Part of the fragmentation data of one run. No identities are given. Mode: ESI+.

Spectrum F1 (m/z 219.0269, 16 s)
strong (>30%): 126.091 172.097 219.027
medium (5-30%): 103.036 104.074 114.999 123.043 128.069 129.073 143.999 145.106 150.961 159.000 160.110 161.029 162.008 162.987 166.047 166.979 175.005 190.993 191.991 200.012 200.136 201.125 203.017 208.996 216.977

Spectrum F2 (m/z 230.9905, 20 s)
strong (>30%): 212.009 221.013 230.988
medium (5-30%): 88.049 107.021 111.001 116.070 124.070 125.073 127.030 128.068 132.006 144.008 147.045 152.959 155.008 171.080 176.039 181.998 185.095 188.031 189.003 191.000 198.012 214.062 215.061 229.086 229.157

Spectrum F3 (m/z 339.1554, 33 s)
strong (>30%): 160.076 322.127 337.105 339.153
medium (5-30%): 95.048 121.031 121.066 130.057 146.059 152.106 157.019 162.085 175.058 177.068 177.104 201.035 206.051 223.040 230.037 235.018 243.043 256.016 275.064 275.148 281.045 291.064 295.234 309.079

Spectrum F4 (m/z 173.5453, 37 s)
strong (>30%): 171.041
medium (5-30%): 128.028 133.018 148.039 150.014 162.044
weak (<5%): 99.046 109.030 110.012 115.007 123.123 124.994 131.026 132.981 134.994 140.989 145.003 149.980 151.042 153.028 153.085 158.991 161.011 169.014

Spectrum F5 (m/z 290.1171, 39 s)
strong (>30%): 200.086 290.118
medium (5-30%): 141.013 143.008 143.032 174.042 184.881 185.057 201.090 202.101 203.053 204.052 229.088 244.070 245.119 246.128
weak (<5%): 84.071 127.049 142.015 175.121 184.017 200.033 202.077 245.082 246.075 262.088 265.072 272.169

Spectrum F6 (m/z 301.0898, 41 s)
strong (>30%): 301.092
medium (5-30%): 142.027 142.088 147.056 153.071 157.019 160.011 163.081 171.024 175.036 180.973 188.995 194.132 198.985 203.055 205.047 210.047 222.022 256.095 259.100 262.062 274.000 279.021 294.935 299.043
weak (<5%): 199.012 217.010 248.946

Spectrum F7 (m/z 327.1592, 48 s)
strong (>30%): 327.156
medium (5-30%): 75.044 87.100 114.093 120.070 131.073 145.090 146.060 149.084 166.088 177.056 178.111 187.059 211.078 214.044 215.025 239.070 241.041 241.091 242.048 250.057 251.069 253.094 264.898 271.095 284.999 325.018 325.095

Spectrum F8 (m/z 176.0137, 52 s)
strong (>30%): 116.063 116.974 134.993 147.026 150.015 158.970 161.112 176.012
medium (5-30%): 119.018 138.961 139.003 156.965 158.004

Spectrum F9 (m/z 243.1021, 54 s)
strong (>30%): 189.054 243.100
medium (5-30%): 98.974 128.066 129.101 131.050 155.085 158.074 171.043 173.060 175.040 178.977 183.076 187.072 188.040 190.056 191.037 192.916 197.096 199.077 201.057 203.067 208.935 213.059 215.072 221.948 222.054 228.081

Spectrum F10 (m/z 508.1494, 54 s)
strong (>30%): 225.078
medium (5-30%): 122.026 123.043 140.043 155.070 177.055 181.083 183.064 206.054 226.082 265.077 269.014 281.077 284.083 316.939 346.096 350.863 396.049 508.142
weak (<5%): 130.043 155.026 165.033 184.067 193.011 250.937 297.051 459.132 470.009

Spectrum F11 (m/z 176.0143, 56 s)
strong (>30%): 122.012 133.032 135.112 138.941 138.989 146.022 158.002 159.119 159.974 167.026 176.015
medium (5-30%): 105.073 125.005 133.089 150.015 156.962 158.969 170.955

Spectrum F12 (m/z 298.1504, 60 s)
strong (>30%): 101.061 119.070 152.053
medium (5-30%): 83.051 120.071 159.118 175.026 175.131 193.028 209.135 217.016 217.100 217.247 218.049 231.098 233.035 235.248 237.041 242.895 254.132 257.231 274.038 278.899 280.031 286.009 288.892 292.975 296.080

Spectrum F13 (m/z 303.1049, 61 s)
strong (>30%): 259.097 303.105
medium (5-30%): 109.101 120.985 151.038 163.072 175.039 177.063 189.052 199.027 200.037 200.069 216.041 216.073 226.124 229.087 232.917 238.131 238.880 260.084 262.048 265.062 276.188 278.956 281.920 292.954 294.097 296.115

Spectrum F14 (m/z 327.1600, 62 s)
strong (>30%): 327.157
medium (5-30%): 113.062 149.024 163.058 163.091 165.041 170.999 185.032 203.050 213.059 221.084 237.025 239.071 241.051 243.105 244.277 252.847 259.078 259.101 267.041 271.090 280.118 281.026 285.096 291.091 293.073 299.160 321.014

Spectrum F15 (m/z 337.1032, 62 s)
strong (>30%): 337.105
medium (5-30%): 107.083 125.021 125.061 144.085 146.994 157.112 161.966 172.023 175.021 179.047 179.093 213.094 214.002 246.018 273.000 274.111 292.967 298.896 303.001 310.979 313.937 323.999
weak (<5%): 243.078 270.024 276.895 287.013 294.872

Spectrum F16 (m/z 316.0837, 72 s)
strong (>30%): 105.034 153.055 195.065
medium (5-30%): 84.077 101.030 105.011 122.027 123.041 125.061 147.046 149.006 149.061 150.063 154.058 170.013 183.055 193.051 194.092 197.091 237.968 242.036 270.009 279.007 281.090 292.968 296.103 297.064 314.064

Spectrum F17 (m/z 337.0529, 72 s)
strong (>30%): 337.052
medium (5-30%): 106.038 127.039 133.820 147.064 155.107 159.122 161.047 163.144 165.029 169.010 176.070 179.989 203.071 205.089 211.120 229.103 234.107 259.142 286.024 305.076 317.071 319.065 319.132 324.064 324.918 335.097 335.123

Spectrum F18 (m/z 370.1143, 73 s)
strong (>30%): 193.037 208.061 370.112
medium (5-30%): 209.064
weak (<5%): 143.000 159.034 171.017 176.068 194.038 198.105 228.103 241.033 246.004 260.992 261.038 289.150 319.060 322.059 322.973 325.057 327.155 344.079 345.987 347.019 363.993 364.998 368.107 368.137

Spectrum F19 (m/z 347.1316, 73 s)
strong (>30%): 183.065 225.077 347.135
medium (5-30%): 122.026 127.039 136.074 149.058 155.070 164.074 191.108 210.985 227.994 243.017 243.177 246.001 254.098 261.031 271.252 284.034 285.137 286.151 291.745 296.035 298.018 311.077 330.138 340.795 340.980

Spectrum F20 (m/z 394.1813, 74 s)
strong (>30%): 234.078 290.159 308.148 308.173
medium (5-30%): 87.042 127.032 136.090 144.079 145.058 162.990 168.074 195.027 198.046 216.089 227.062 235.082 252.070 269.130 284.932 305.055 309.178 341.113 348.129 362.136 363.145 376.246 392.118 392.140

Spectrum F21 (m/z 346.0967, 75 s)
strong (>30%): 183.067 225.075
medium (5-30%): 86.099 121.065 125.102 127.037 134.049 147.048 149.061 150.964 152.075 154.013 164.074 173.051 179.068 180.081 185.108 187.061 191.106 219.016 229.093 238.121 247.037 263.136 284.106 287.129 323.104 327.117

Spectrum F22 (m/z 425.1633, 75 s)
strong (>30%): 160.076 246.077
medium (5-30%): 84.046 99.043 117.036 117.056 119.051 129.054 130.049 139.067 145.050 147.046 147.065 161.078 174.092 184.079 202.084 218.077 220.116 260.058 267.139 339.008 406.121 407.162 408.124 420.119
weak (<5%): 127.041 173.082

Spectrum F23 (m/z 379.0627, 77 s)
strong (>30%): 147.044 151.036 220.118 233.025 362.256 379.068
medium (5-30%): 97.029 135.116 151.061 169.026 181.052 184.004 186.020 198.009 225.035 228.157 245.089 273.124 280.033 307.980 309.150 336.984 337.054 338.166 346.099 351.113 363.114 377.180

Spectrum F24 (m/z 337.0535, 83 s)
strong (>30%): 337.057
medium (5-30%): 105.036 139.114 176.076 177.009 219.037 258.015 293.102 314.041 318.118 335.087
weak (<5%): 83.046 85.027 91.055 129.089 155.040 165.084 179.873 183.014 185.078 192.961 195.064 213.015 255.124 300.060 304.351 307.124 335.157

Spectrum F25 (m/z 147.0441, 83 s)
strong (>30%): 147.047
medium (5-30%): 105.037 110.030 119.047 135.037
weak (<5%): 130.003

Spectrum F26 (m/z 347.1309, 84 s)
strong (>30%): 120.082 147.043 166.051 311.078 347.129
medium (5-30%): 85.033 91.055 105.031 127.074 135.041 139.034 143.088 161.049 165.085 192.121 196.011 209.118 229.087 230.099 240.083 285.019 301.128 303.099 312.076 324.027 327.118 328.104 345.097

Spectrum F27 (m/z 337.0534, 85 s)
strong (>30%): 147.045 337.053
medium (5-30%): 119.050
weak (<5%): 97.030 105.032 124.119 148.051 159.117 170.068 176.029 187.024 189.149 202.059 215.013 248.284 255.237 257.078 286.212 297.320 317.116 318.169 319.049 319.126 321.103 325.132 333.059 335.083 335.137

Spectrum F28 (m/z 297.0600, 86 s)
strong (>30%): 105.033
medium (5-30%): 89.062 98.980 104.857 106.036 138.061 149.060 149.099 160.048 182.093 183.105 186.052 197.050 212.019 214.054 224.080 231.075 233.082 233.122 234.078 237.109 250.071 261.085 265.127 273.027 276.055 280.097 293.270

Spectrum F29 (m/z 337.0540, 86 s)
strong (>30%): 147.044 337.055
medium (5-30%): 119.047 142.074 145.065 158.998 173.080 174.070 184.071 207.055 210.147 235.158 249.090 265.045 283.071 323.113 335.112
weak (<5%): 105.028 120.993 145.084 157.039 197.079 213.106 245.130 272.093 305.038 329.678 335.066

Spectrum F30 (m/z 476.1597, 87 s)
strong (>30%): 161.060 193.086
medium (5-30%): 121.033 133.065 134.068 135.116 149.134 151.086 162.063 163.036 175.113 183.020 194.089 210.159 228.073 229.083 238.041 240.092 249.068 269.163 289.062 314.103 371.387 389.041 432.286 473.203 473.218 473.660

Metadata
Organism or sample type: Citrus sinensis
Instrument: maXis 4G
Preparation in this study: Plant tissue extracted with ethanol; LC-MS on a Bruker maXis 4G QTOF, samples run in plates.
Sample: genotype: rootstock: Swingle; hlb disease rating: 5; strain: Valencia; material: Leaf
Study: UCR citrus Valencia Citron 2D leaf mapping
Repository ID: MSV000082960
